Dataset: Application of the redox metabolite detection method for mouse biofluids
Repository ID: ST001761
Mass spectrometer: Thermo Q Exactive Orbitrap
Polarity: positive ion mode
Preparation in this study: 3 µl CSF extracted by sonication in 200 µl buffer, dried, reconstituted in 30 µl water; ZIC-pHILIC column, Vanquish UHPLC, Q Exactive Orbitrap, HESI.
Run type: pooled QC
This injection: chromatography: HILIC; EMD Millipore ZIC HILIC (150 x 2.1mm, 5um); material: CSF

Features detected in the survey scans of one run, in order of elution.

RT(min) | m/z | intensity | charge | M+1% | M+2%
15.36 | 183.138 | 2.2e4 | - | - | -
15.36 | 126.128 | 2.1e4 | - | - | -
15.36 | 177.112 | 2.0e4 | - | - | -
15.39 | 195.974 | 3.6e4 | - | - | -
15.39 | 294.206 | 2.3e4 | - | - | -
15.39 | 166.064 | 2.3e4 | - | - | -
15.39 | 314.146 | 2.2e4 | - | - | -
15.39 | 126.091 | 2.0e4 | - | - | -
15.39 | 171.959 | 1.9e4 | - | - | -
15.39 | 472.339 | 1.8e4 | - | - | -
15.41 | 268.893 | 5.0e4 | - | - | -
15.41 | 117.139 | 3.6e4 | - | - | -
15.41 | 179.064 | 3.2e4 | - | - | -
15.41 | 250.051 | 1.8e4 | - | - | -
15.44 | 180.087 | 3.1e4 | - | - | -
15.44 | 156.077 | 2.9e4 | - | - | -
15.44 | 210.112 | 2.4e4 | - | - | -
15.44 | 760.217 | 2.1e4 | - | - | -
15.44 | 121.076 | 1.9e4 | - | - | -
15.44 | 577.413 | 1.8e4 | - | - | -
15.46 | 240.096 | 2.7e4 | - | - | -
15.46 | 185.154 | 2.5e4 | - | - | -
15.46 | 99.055 | 2.4e4 | - | - | -
15.46 | 153.139 | 2.0e4 | - | - | -
15.46 | 283.165 | 1.8e4 | - | - | -
15.46 | 266.914 | 1.7e4 | - | - | -
15.49 | 242.914 | 2.9e4 | - | - | -
15.49 | 188.129 | 2.5e4 | - | - | -
15.49 | 550.216 | 2.1e4 | - | - | -
15.49 | 166.086 | 1.8e4 | - | - | -
15.51 | 174.112 | 2.0e4 | - | - | -
15.51 | 380.336 | 1.8e4 | - | - | -
15.54 | 139.018 | 8.7e4 | - | - | -
15.54 | 414.005 | 2.8e4 | - | - | -
15.54 | 159.065 | 2.5e4 | - | - | -
15.54 | 137.096 | 2.2e4 | - | - | -
15.54 | 164.136 | 1.8e4 | - | - | -
15.54 | 224.185 | 1.7e4 | - | - | -
15.54 | 187.133 | 1.6e4 | - | - | -
15.56 | 230.175 | 2.2e4 | - | - | -
15.56 | 378.874 | 2.2e4 | - | - | -
15.56 | 400.856 | 1.7e4 | - | - | -
15.59 | 165.139 | 2.4e4 | - | - | -
15.59 | 213.185 | 2.2e4 | - | - | -
15.61 | 322.909 | 2.2e4 | - | - | -
15.61 | 121.076 | 1.8e4 | - | - | -
15.61 | 112.039 | 1.6e4 | - | - | -
15.64 | 130.933 | 3.2e4 | - | - | -
15.64 | 187.945 | 1.9e4 | - | - | -
15.66 | 125.038 | 3.7e4 | - | - | -
15.69 | 140.118 | 4.0e4 | - | - | -
15.69 | 198.112 | 3.6e4 | - | - | -
15.69 | 488.300 | 2.5e4 | - | - | -
15.69 | 375.902 | 2.5e4 | - | - | -
15.69 | 180.102 | 2.2e4 | - | - | -
15.69 | 89.107 | 1.9e4 | - | - | -
15.69 | 195.088 | 1.8e4 | - | - | -
15.69 | 304.936 | 1.7e4 | - | - | -
15.71 | 139.018 | 1.1e5 | - | - | -
15.71 | 74.098 | 8.9e4 | - | - | -
15.71 | 140.082 | 2.1e4 | - | - | -
15.71 | 300.201 | 2.0e4 | - | - | -
15.71 | 129.066 | 2.0e4 | - | - | -
15.71 | 91.054 | 1.9e4 | - | - | -
15.71 | 155.154 | 1.7e4 | - | - | -
15.71 | 405.299 | 1.7e4 | - | - | -
15.71 | 116.016 | 1.6e4 | - | - | -
15.74 | 621.438 | 1.7e4 | - | - | -
15.74 | 291.252 | 1.6e4 | - | - | -
15.77 | 101.071 | 4.0e4 | - | - | -
15.77 | 414.006 | 2.4e4 | - | - | -
15.77 | 273.253 | 2.0e4 | - | - | -
15.77 | 179.990 | 1.8e4 | - | - | -
15.77 | 359.922 | 1.7e4 | - | - | -
15.79 | 138.055 | 3.5e4 | - | - | -
15.79 | 236.113 | 2.7e4 | - | - | -
15.79 | 139.087 | 2.3e4 | - | - | -
15.79 | 309.227 | 2.2e4 | - | - | -
15.79 | 336.310 | 2.1e4 | - | - | -
15.79 | 290.268 | 2.1e4 | - | - | -
15.79 | 154.134 | 2.0e4 | - | - | -
15.79 | 327.252 | 1.8e4 | - | - | -
15.79 | 275.258 | 1.6e4 | - | - | -
15.82 | 472.339 | 2.6e4 | - | - | -
15.82 | 175.112 | 2.5e4 | - | - | -
15.82 | 344.227 | 2.0e4 | - | - | -
15.82 | 200.201 | 1.9e4 | - | - | -
15.82 | 312.167 | 1.8e4 | - | - | -
15.84 | 126.128 | 2.1e4 | - | - | -
15.84 | 334.872 | 1.6e4 | - | - | -
15.87 | 141.102 | 2.7e4 | - | - | -
15.87 | 154.050 | 1.9e4 | - | - | -
15.87 | 152.118 | 1.6e4 | - | - | -
15.89 | 164.128 | 2.1e4 | - | - | -
15.89 | 191.128 | 1.9e4 | - | - | -
15.89 | 79.021 | 1.8e4 | - | - | -
15.89 | 137.071 | 1.7e4 | - | - | -
15.89 | 116.002 | 1.7e4 | - | - | -
15.92 | 177.112 | 2.4e4 | - | - | -
15.92 | 166.064 | 2.2e4 | - | - | -
15.92 | 173.117 | 1.9e4 | - | - | -
15.92 | 144.102 | 1.9e4 | - | - | -
15.94 | 98.984 | 3.8e4 | - | - | -
15.94 | 143.118 | 3.1e4 | - | - | -
15.94 | 159.157 | 2.1e4 | - | - | -
15.94 | 415.042 | 2.0e4 | - | - | -
15.94 | 174.112 | 2.0e4 | - | - | -
15.97 | 155.081 | 1.8e4 | - | - | -
15.97 | 251.070 | 1.8e4 | - | - | -
15.97 | 116.071 | 1.7e4 | - | - | -
15.97 | 155.982 | 1.7e4 | - | - | -
15.97 | 168.102 | 1.6e4 | - | - | -
15.99 | 218.895 | 2.8e4 | - | - | -
15.99 | 358.979 | 1.8e4 | - | - | -
15.99 | 499.204 | 1.7e4 | - | - | -
16.02 | 159.065 | 2.3e4 | - | - | -
16.04 | 340.267 | 4.6e4 | - | - | -
16.04 | 124.112 | 3.2e4 | - | - | -
16.04 | 202.069 | 2.9e4 | - | - | -
16.04 | 112.095 | 2.6e4 | - | - | -
16.04 | 285.200 | 2.4e4 | - | - | -
16.04 | 278.247 | 2.2e4 | - | - | -
16.04 | 121.076 | 2.0e4 | - | - | -
16.04 | 158.137 | 2.0e4 | - | - | -
16.04 | 89.107 | 1.9e4 | - | - | -
16.04 | 686.199 | 1.9e4 | - | - | -
16.04 | 552.291 | 1.8e4 | - | - | -
16.04 | 289.273 | 1.7e4 | - | - | -
16.04 | 124.076 | 1.7e4 | - | - | -
16.07 | 183.168 | 3.3e4 | - | - | -
16.07 | 88.112 | 1.9e4 | - | - | -
16.07 | 614.482 | 1.7e4 | - | - | -
16.09 | 512.415 | 1.9e4 | - | - | -
16.09 | 380.336 | 1.9e4 | - | - | -
16.09 | 188.941 | 1.8e4 | - | - | -
16.09 | 125.060 | 1.7e4 | - | - | -
16.12 | 141.066 | 1.8e4 | - | - | -
16.14 | 457.157 | 2.2e4 | - | - | -
16.14 | 417.238 | 2.1e4 | - | - | -
16.14 | 183.138 | 1.9e4 | - | - | -
16.14 | 232.042 | 1.7e4 | - | - | -
16.17 | 165.087 | 1.2e5 | - | - | -
16.17 | 147.076 | 9.9e4 | - | - | -
16.17 | 144.066 | 6.9e4 | - | - | -
16.17 | 185.092 | 2.9e4 | - | - | -
16.17 | 79.021 | 2.5e4 | - | - | -
16.17 | 143.081 | 2.3e4 | - | - | -
16.17 | 166.064 | 2.2e4 | - | - | -
16.17 | 133.101 | 2.1e4 | - | - | -
16.17 | 126.103 | 1.9e4 | - | - | -
16.17 | 84.044 | 1.8e4 | - | - | -
16.19 | 238.180 | 3.5e4 | - | - | -
16.19 | 136.076 | 2.0e4 | - | - | -
16.19 | 116.016 | 1.7e4 | - | - | -
16.22 | 222.112 | 2.9e4 | - | - | -
16.22 | 375.925 | 2.1e4 | - | - | -
16.22 | 121.101 | 1.8e4 | - | - | -
16.22 | 159.100 | 1.8e4 | - | - | -
16.22 | 375.902 | 1.8e4 | - | - | -
16.22 | 112.039 | 1.7e4 | - | - | -
16.24 | 480.233 | 2.2e4 | - | - | -
16.24 | 195.138 | 1.8e4 | - | - | -
16.27 | 98.984 | 3.7e4 | - | - | -
16.27 | 203.143 | 2.1e4 | - | - | -
16.27 | 153.102 | 1.8e4 | - | - | -
16.27 | 212.986 | 1.6e4 | - | - | -
16.27 | 294.206 | 1.6e4 | - | - | -
16.29 | 333.334 | 1.9e4 | - | - | -
16.29 | 213.185 | 1.9e4 | - | - | -
16.29 | 87.044 | 1.6e4 | - | - | -
16.32 | 223.096 | 2.2e4 | - | - | -
16.32 | 147.102 | 1.8e4 | - | - | -
16.32 | 129.139 | 1.8e4 | - | - | -
16.32 | 476.198 | 1.8e4 | - | - | -
16.32 | 193.159 | 1.6e4 | - | - | -
16.34 | 273.253 | 2.2e4 | - | - | -
16.34 | 239.128 | 2.2e4 | - | - | -
16.34 | 472.339 | 1.7e4 | - | - | -
16.37 | 89.107 | 2.2e4 | - | - | -
16.37 | 208.133 | 1.8e4 | - | - | -
16.37 | 247.226 | 1.8e4 | - | - | -
16.37 | 171.959 | 1.7e4 | - | - | -
16.37 | 182.024 | 1.7e4 | - | - | -
16.37 | 116.071 | 1.6e4 | - | - | -
16.39 | 278.268 | 2.1e4 | - | - | -
16.39 | 539.163 | 1.8e4 | - | - | -
16.42 | 139.018 | 1.0e5 | - | - | -
16.42 | 405.299 | 2.4e4 | - | - | -
16.42 | 164.930 | 2.2e4 | - | - | -
16.42 | 140.107 | 2.1e4 | - | - | -
16.47 | 708.487 | 2.2e4 | - | - | -
16.47 | 550.217 | 2.2e4 | - | - | -
16.47 | 190.050 | 2.1e4 | - | - | -
16.47 | 154.050 | 1.9e4 | - | - | -
16.47 | 277.179 | 1.8e4 | - | - | -
16.47 | 621.438 | 1.6e4 | - | - | -
16.49 | 87.044 | 2.1e4 | - | - | -
16.49 | 103.131 | 1.7e4 | - | - | -
16.52 | 98.984 | 3.4e4 | - | - | -
16.52 | 332.005 | 2.5e4 | - | - | -
